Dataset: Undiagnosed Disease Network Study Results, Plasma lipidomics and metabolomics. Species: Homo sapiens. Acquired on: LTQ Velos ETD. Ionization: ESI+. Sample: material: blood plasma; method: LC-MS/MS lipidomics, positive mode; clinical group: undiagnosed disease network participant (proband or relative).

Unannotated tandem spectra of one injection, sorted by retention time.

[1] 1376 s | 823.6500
146.982	9
184.073	65
185.077	7
618.608	2
638.585	11
639.588	37
640.591	100
763.581	22
764.583	96
823.656	23

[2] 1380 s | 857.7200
91.054	4
93.069	5
104.107	5
119.086	3
125.000	6
131.086	3
184.073	100
185.078	8
236.751	2
268.128	4
299.921	3
374.377	5
375.384	4
385.273	34
386.277	26
472.354	9
473.355	9
596.472	2
674.597	9
688.953	3
775.545	24
814.527	2

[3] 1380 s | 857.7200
184.177	5
268.231	3
385.348	18
386.357	18
472.379	88
473.367	100
546.445	2
602.439	2
674.710	9
715.864	2
716.674	5
775.583	28
797.722	14
798.610	26
799.727	20
815.887	3
821.625	3
822.606	2
827.522	6
828.472	2
839.696	34
840.672	6

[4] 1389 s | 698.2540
147.066	9
149.045	58
167.056	10
207.032	15
209.012	5
221.085	100
225.043	79
227.022	3
239.095	40
281.051	40
285.010	2
295.103	30
299.062	38
313.114	4
341.018	2
355.070	10
359.028	2
369.122	11

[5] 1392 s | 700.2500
147.066	13
149.045	74
150.043	11
151.042	14
207.032	16
221.084	100
222.085	31
223.081	36
225.043	85
226.043	26
227.039	28
239.095	47
240.096	11
241.092	18
281.051	29
282.052	11
283.048	23
295.103	21
297.101	14
299.062	33
300.062	15
301.059	18

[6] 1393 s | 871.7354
184.073	100
185.078	11
239.084	6
250.117	10
251.123	6
258.776	5
268.131	26
311.226	6
345.877	6
419.064	5
644.670	6
658.232	6
688.549	7
735.034	6
744.337	5
793.455	6
795.273	5

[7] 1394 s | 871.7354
183.929	18
250.052	5
268.060	57
269.138	27
545.309	5
573.509	3
633.466	4
687.515	11
688.682	39
786.823	9
787.630	93
789.520	5
800.482	11
812.203	32
813.580	100
828.633	8
834.173	7
835.634	8
836.735	4
842.221	6
852.709	4
854.855	5

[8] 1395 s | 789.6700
184.036	100
185.002	23
186.030	6
770.658	12
771.690	13

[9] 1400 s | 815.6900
184.072	100
185.108	27
186.119	10
797.729	30

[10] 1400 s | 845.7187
104.107	21
128.097	6
171.969	4
177.177	5
184.073	100
185.076	10
250.244	5
268.131	22
522.882	6
550.881	4
640.032	5
658.248	6
779.050	5

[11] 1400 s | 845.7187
184.093	76
268.163	64
269.130	35
436.322	11
461.338	19
521.908	20
530.186	11
630.890	21
704.640	10
760.822	29
761.647	40
768.637	11
786.642	12
787.721	22
789.461	18
790.459	14
816.401	40
817.181	15
818.642	22
827.638	40
830.367	16
836.481	100

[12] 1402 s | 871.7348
184.064	7
268.133	23
269.152	10
528.382	9
571.482	8
573.516	9
587.555	11
688.642	29
699.576	8
730.715	7
736.687	10
753.650	9
776.735	7
787.796	31
800.738	10
811.805	39
812.884	98
813.788	77
852.716	14
853.868	15
854.655	13
871.739	100

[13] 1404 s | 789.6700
184.027	100
185.016	25
186.067	7
770.507	5
771.639	20

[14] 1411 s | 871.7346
104.107	18
109.035	4
121.880	6
127.042	5
165.872	4
169.852	5
184.073	100
185.077	19
186.078	6
234.891	5
244.303	5
268.131	21
269.140	5
274.161	5
304.835	5
331.682	5
367.097	4
413.085	4
541.424	5
635.388	6
688.625	9

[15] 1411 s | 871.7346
184.172	20
268.093	26
548.552	8
635.473	6
686.413	6
688.472	41
736.699	6
784.161	8
784.873	9
787.620	55
795.740	13
800.572	7
811.621	11
812.612	80
813.547	69
825.759	7
828.294	6
835.772	8
836.977	7
852.913	14
853.817	15
871.741	100

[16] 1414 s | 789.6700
184.013	100
184.994	21
186.111	7
770.929	5
771.697	15

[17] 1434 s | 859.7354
184.110	9
385.259	12
386.376	14
474.338	79
475.315	100
520.453	5
521.329	13
621.412	9
675.944	5
697.776	5
718.593	6
735.730	6
799.618	8
800.567	24
801.583	17
823.762	9
824.766	5
827.610	6
829.871	22
831.045	6
841.612	67
842.656	8

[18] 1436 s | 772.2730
147.066	9
149.045	53
167.055	9
184.073	14
207.032	13
209.012	4
221.084	100
225.043	72
227.022	2
239.095	40
281.051	37
285.009	3
295.103	22
299.061	35
313.114	3
355.070	11
359.027	2
369.122	7

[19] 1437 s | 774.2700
149.045	45
151.042	7
167.055	10
184.073	100
207.033	11
221.084	79
222.085	23
223.081	21
225.043	56
226.043	14
227.039	17
239.095	32
240.096	8
241.092	10
281.051	21
282.052	8
283.049	10
295.104	16
297.101	8
299.061	26
300.062	8
301.058	10

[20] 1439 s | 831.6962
184.002	100
184.879	2
668.579	7
669.664	44
772.489	3
813.652	29

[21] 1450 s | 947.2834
646.631	12
823.740	13
826.575	8
835.818	6
843.488	7
850.656	23
851.799	8
861.628	8
862.625	8
864.138	18
864.749	100
865.701	37
870.648	7
878.961	9
886.718	19
887.613	15
888.671	19
889.658	12
910.761	9
911.824	18
928.810	16
929.718	21

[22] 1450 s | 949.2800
530.510	7
599.659	6
798.840	5
809.701	6
837.730	36
838.779	11
850.904	12
851.634	8
852.583	6
861.721	15
863.761	98
864.814	100
866.907	21
867.933	14
888.095	7
888.802	42
889.810	34
890.729	8
891.901	9
913.816	8
931.127	6
931.987	10

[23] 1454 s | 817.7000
184.050	100
185.042	27
186.038	10
693.625	2
798.834	2
799.718	26

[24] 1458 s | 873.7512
268.205	26
506.369	9
518.845	8
541.435	7
590.391	10
594.338	32
602.549	12
634.420	14
635.520	8
688.695	9
691.254	15
712.679	12
732.581	8
788.494	12
789.798	39
813.824	13
814.746	33
815.677	100
837.689	16
842.546	9
844.864	11
856.049	70

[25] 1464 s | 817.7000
184.051	100
185.033	27
186.101	9
799.726	30

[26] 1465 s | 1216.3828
414.483	32
756.389	22
773.733	33
828.536	18
831.766	38
838.440	78
845.658	25
846.895	41
877.490	25
921.493	51
928.405	32
937.941	21
940.839	19
989.810	22
1085.269	18
1157.858	31
1160.385	20
1165.014	19
1166.448	37
1180.963	23
1198.969	100
1200.146	23

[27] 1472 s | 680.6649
281.088	7
284.215	5
298.209	5
311.368	5
325.374	6
326.339	6
535.658	7
551.691	8
574.499	7
575.560	3
584.703	3
595.521	7
604.725	46
621.623	5
622.679	100
624.414	21
630.540	5
634.764	4
644.783	16
662.764	57
663.476	9
672.101	7

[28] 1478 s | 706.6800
337.154	6
436.304	5
439.206	6
454.335	15
464.341	6
579.367	32
580.370	87
581.391	12
587.575	6
609.640	7
619.332	17
621.384	8
622.444	4
630.548	64
646.594	8
648.065	10
648.682	100
649.456	7
670.603	4
671.635	7
688.706	39
689.635	20

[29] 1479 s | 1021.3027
725.600	18
739.579	21
740.786	16
825.660	12
837.733	35
838.736	32
839.766	72
840.918	18
851.733	48
852.828	24
855.014	18
879.116	16
892.041	14
903.812	15
936.718	100
945.607	38
947.506	15
961.836	68
962.985	29
995.727	12
1002.700	56
1003.919	35

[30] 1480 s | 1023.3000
461.691	18
614.332	23
631.698	18
738.673	35
741.644	28
745.051	49
793.844	40
840.845	18
841.697	18
856.906	18
883.704	47
886.180	34
938.700	68
941.006	27
942.095	26
963.662	100
964.653	37
965.759	35
987.838	21
992.798	22
1005.013	19
1005.861	32

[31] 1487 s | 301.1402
123.113	7
134.087	6
135.172	6
169.021	5
189.190	5
201.252	9
207.132	7
214.122	16
215.064	8
217.086	6
218.970	21
226.279	11
242.954	10
244.162	6
245.184	18
255.311	8
257.154	5
259.241	11
265.294	9
282.284	11
283.120	100
284.139	17

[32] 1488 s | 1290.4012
416.188	21
704.481	74
837.665	26
851.462	26
928.824	16
943.555	50
955.152	64
970.883	22
1006.722	17
1012.961	65
1017.973	25
1019.976	43
1050.562	17
1081.514	42
1144.115	38
1155.748	47
1158.858	36
1193.049	54
1201.881	38
1217.899	19
1232.377	100
1238.314	71

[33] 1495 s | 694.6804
309.241	7
311.337	10
311.945	2
313.966	2
382.214	3
436.426	2
438.389	2
576.320	2
607.340	2
609.252	3
613.274	4
618.574	47
635.340	2
636.546	100
637.612	2
658.554	5
659.625	3
675.549	3
676.700	78
677.469	8
678.714	3

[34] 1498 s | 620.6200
95.085	3
250.253	14
251.256	16
252.270	10
253.272	11
254.275	3
264.269	81
265.272	100
266.274	27
268.264	4
269.268	4
282.279	24
283.283	27
284.285	7
354.373	4
355.376	4
601.609	5
602.620	11

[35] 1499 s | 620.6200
250.184	8
251.185	10
252.189	5
264.206	54
265.208	59
266.192	18
282.211	7
283.220	7
354.309	4
355.328	5
589.595	11
590.585	15
600.671	3
601.621	76
602.569	100
603.331	3

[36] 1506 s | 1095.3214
718.538	33
785.627	36
786.649	52
787.643	40
791.078	50
814.063	26
814.948	75
823.839	30
910.293	30
932.732	33
992.478	26
993.781	27
1011.801	63
1012.727	25
1014.876	42
1036.364	51
1037.300	42
1058.041	46
1076.030	100
1077.190	24
1078.590	77
1079.215	31

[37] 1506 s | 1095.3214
402.268	28
430.366	22
464.429	9
687.797	9
703.492	9
785.643	90
786.668	28
787.644	11
789.138	10
813.583	100
814.846	40
994.129	12
1010.040	20
1010.739	20
1012.752	9
1035.900	37
1036.931	49
1037.944	16
1059.860	12
1077.292	28
1078.092	24
1080.015	9

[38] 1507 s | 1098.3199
431.147	30
433.316	28
678.511	25
753.735	32
814.450	25
816.086	39
822.928	48
948.642	24
981.112	28
992.913	27
995.500	22
1012.769	31
1013.852	43
1016.197	42
1016.833	26
1022.190	40
1038.305	100
1038.915	45
1039.657	47
1041.020	26
1080.272	42
1081.411	32

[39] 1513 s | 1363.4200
752.370	26
881.736	31
1014.865	37
1069.529	29
1118.047	37
1140.127	27
1177.389	30
1234.608	29
1245.116	25
1278.654	59
1280.926	34
1281.955	44
1286.699	35
1302.680	51
1303.523	34
1304.342	29
1305.741	47
1312.741	46
1327.032	26
1345.143	51
1345.964	100
1354.512	44

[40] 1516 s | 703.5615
317.298	3
319.249	24
335.230	100
336.260	4
407.365	9
425.439	2
533.466	3
551.460	9
563.464	33
573.599	3
574.595	7
575.473	8
585.535	3
589.604	2
591.460	7
603.524	14
604.541	4
614.504	11
615.521	16
632.513	28
685.594	88
686.596	13

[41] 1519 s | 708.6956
341.280	3
493.542	2
597.157	4
632.734	57
650.609	100
652.371	5
663.589	2
679.543	2
690.899	11

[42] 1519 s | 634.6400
252.268	10
253.272	12
254.275	4
264.269	75
265.272	100
266.274	28
282.279	18
283.282	22
284.285	7
368.388	5
369.392	3
616.635	10
634.640	5

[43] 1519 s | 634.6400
264.304	34
265.305	46
266.297	19
282.311	3
283.309	5
284.307	2
369.449	3
370.419	2
603.894	3
604.694	14
614.884	2
615.862	14
616.703	100
634.648	2

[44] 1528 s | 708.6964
323.157	27
325.249	8
341.167	100
413.354	24
431.277	13
438.326	56
439.312	16
442.362	8
567.962	8
591.289	12
595.172	8
624.281	10
626.334	12
632.576	17
648.737	18
649.711	19
650.581	59
651.372	10
673.674	13
690.502	78
691.517	55
692.413	18

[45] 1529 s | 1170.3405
683.185	14
833.610	15
835.565	16
837.064	26
837.805	44
851.828	13
919.745	14
933.534	16
1026.643	13
1028.659	23
1038.975	19
1064.882	18
1086.295	30
1087.125	20
1089.466	21
1111.033	36
1111.912	30
1112.802	17
1114.190	20
1118.218	17
1152.920	100
1153.832	46

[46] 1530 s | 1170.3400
357.237	13
752.725	30
808.820	15
821.688	8
835.631	28
836.625	15
848.882	16
934.358	17
952.812	9
1009.526	21
1027.213	11
1038.899	13
1082.123	8
1085.709	17
1110.040	100
1111.059	19
1112.750	23
1125.171	19
1135.041	29
1143.238	12
1149.966	30
1152.053	20

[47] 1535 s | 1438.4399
561.418	40
653.534	25
837.680	50
912.649	32
955.499	31
962.913	31
1125.794	51
1128.465	26
1150.114	28
1186.057	26
1255.776	41
1272.113	30
1275.301	45
1353.196	69
1353.814	74
1367.892	100
1378.618	99
1380.325	39
1392.229	83
1403.620	33
1409.809	43
1420.348	71

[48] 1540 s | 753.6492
184.041	93
361.238	13
392.273	45
393.339	43
469.261	10
482.469	16
496.735	9
509.386	9
612.553	10
637.451	9
666.600	21
668.089	17
669.215	14
671.475	15
685.730	11
693.581	33
694.537	100
695.559	29
717.783	9
735.044	10
735.720	56
736.599	29

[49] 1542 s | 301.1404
115.051	12
135.157	14
145.175	14
157.178	9
173.178	7
180.019	9
189.100	16
203.251	23
212.182	15
214.240	13
218.913	9
227.138	10
229.153	15
234.961	7
241.265	23
243.001	12
245.204	47
265.324	48
267.246	18
273.225	16
283.268	100
284.274	39

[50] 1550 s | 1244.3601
616.615	28
744.968	31
746.438	28
796.711	8
809.872	49
810.916	12
892.904	11
963.960	19
968.053	22
987.885	21
1090.967	21
1160.682	93
1163.651	6
1169.233	14
1184.963	38
1185.814	28
1187.123	13
1207.661	11
1214.205	58
1226.510	26
1227.362	100
1228.092	51

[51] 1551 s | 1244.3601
351.229	15
401.242	20
429.446	12
596.348	16
635.413	13
813.772	18
895.727	17
936.037	18
952.636	27
1001.797	32
1104.694	24
1127.177	23
1160.011	34
1161.938	31
1170.153	10
1172.947	26
1185.056	10
1200.304	12
1208.876	12
1226.167	100
1227.031	54
1237.439	12

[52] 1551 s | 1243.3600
645.217	12
823.370	7
839.908	6
874.710	8
922.853	15
1041.296	9
1050.809	16
1061.023	9
1109.798	6
1111.443	7
1126.135	6
1159.031	19
1160.873	10
1177.215	9
1182.131	8
1183.193	17
1183.818	7
1185.299	8
1197.399	14
1214.863	13
1225.098	100
1226.086	32

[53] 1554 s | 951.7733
116.869	4
122.092	5
124.077	4
184.073	100
240.852	5
271.338	4
304.001	4
311.127	4
410.170	4
424.326	4
501.019	4
524.470	5
543.411	5
549.576	4
626.432	5
655.687	5
739.816	4
786.929	5
791.623	5
910.682	5
951.762	41

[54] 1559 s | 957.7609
675.580	4
676.476	4
701.564	6
702.621	3
868.699	2
872.020	2
872.668	43
896.734	4
897.709	96
899.695	66
910.713	4
911.788	4
921.796	4
925.750	11
926.767	5
938.858	6
939.816	6
940.762	12
957.761	100

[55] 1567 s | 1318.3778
813.858	22
847.800	9
898.859	7
948.135	26
997.703	12
998.882	29
1128.066	13
1131.082	18
1135.958	23
1146.030	7
1174.925	8
1176.048	19
1189.131	24
1232.383	19
1258.863	20
1261.341	27
1264.138	32
1269.947	50
1279.979	38
1301.362	22
1302.360	12
1318.389	100

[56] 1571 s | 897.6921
593.424	6
595.445	4
597.442	2
599.556	1
615.437	2
617.417	18
618.482	3
619.436	34
620.425	4
621.442	9
622.464	1
643.420	4
645.454	4
837.782	1
897.686	100

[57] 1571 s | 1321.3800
445.782	29
589.537	33
739.555	34
991.857	40
1040.099	60
1102.240	34
1144.099	28
1191.376	29
1205.864	41
1232.275	47
1233.236	78
1253.385	100
1261.372	61
1262.994	56
1263.882	30
1269.190	76
1282.374	45
1289.122	48
1290.223	39
1302.870	47
1303.597	72
1304.387	37

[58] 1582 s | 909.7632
581.539	5
597.778	3
598.544	3
626.622	3
627.545	5
630.557	2
631.589	3
635.763	2
652.612	7
653.580	4
667.568	3
669.487	5
824.822	10
827.645	4
849.664	18
850.755	4
851.581	3
873.902	3
880.531	3
891.767	4
892.856	9
909.773	100

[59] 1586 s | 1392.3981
355.067	10
894.851	42
1054.060	15
1089.366	28
1095.199	22
1251.228	31
1261.432	10
1275.520	51
1279.526	43
1308.367	29
1311.060	19
1325.599	24
1333.341	100
1335.296	32
1345.466	16
1356.281	28
1361.544	22
1375.701	52

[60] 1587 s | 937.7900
336.212	23
569.424	22
572.727	28
595.533	21
599.421	41
603.660	21
607.628	40
621.594	43
623.494	26
624.844	40
625.598	22
632.893	21
634.472	29
650.382	26
657.578	84
659.702	29
877.733	93
878.903	30
902.031	36
902.878	38
919.809	100
920.863	51

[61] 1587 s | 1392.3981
371.057	45
514.257	31
540.945	31
689.597	37
882.770	38
998.102	30
1088.514	25
1143.079	34
1147.243	36
1179.192	48
1192.456	37
1220.415	34
1222.189	100
1247.193	25
1249.085	42
1250.625	33
1257.143	39
1306.234	40
1332.205	58
1333.714	27
1357.059	43
1375.076	33

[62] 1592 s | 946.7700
337.282	13
338.276	11
597.544	4
598.573	12
599.590	34
600.563	57
601.560	35
622.635	4
623.586	39
624.557	100
625.562	63
626.565	8
627.664	4
647.557	9
648.558	20
649.568	15
650.584	5
651.588	4
910.934	5
911.931	5
928.827	47
929.838	93

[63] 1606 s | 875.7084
573.477	4
593.486	1
595.490	45
596.454	4
597.452	1
599.510	3
621.503	30
622.484	3
875.704	100
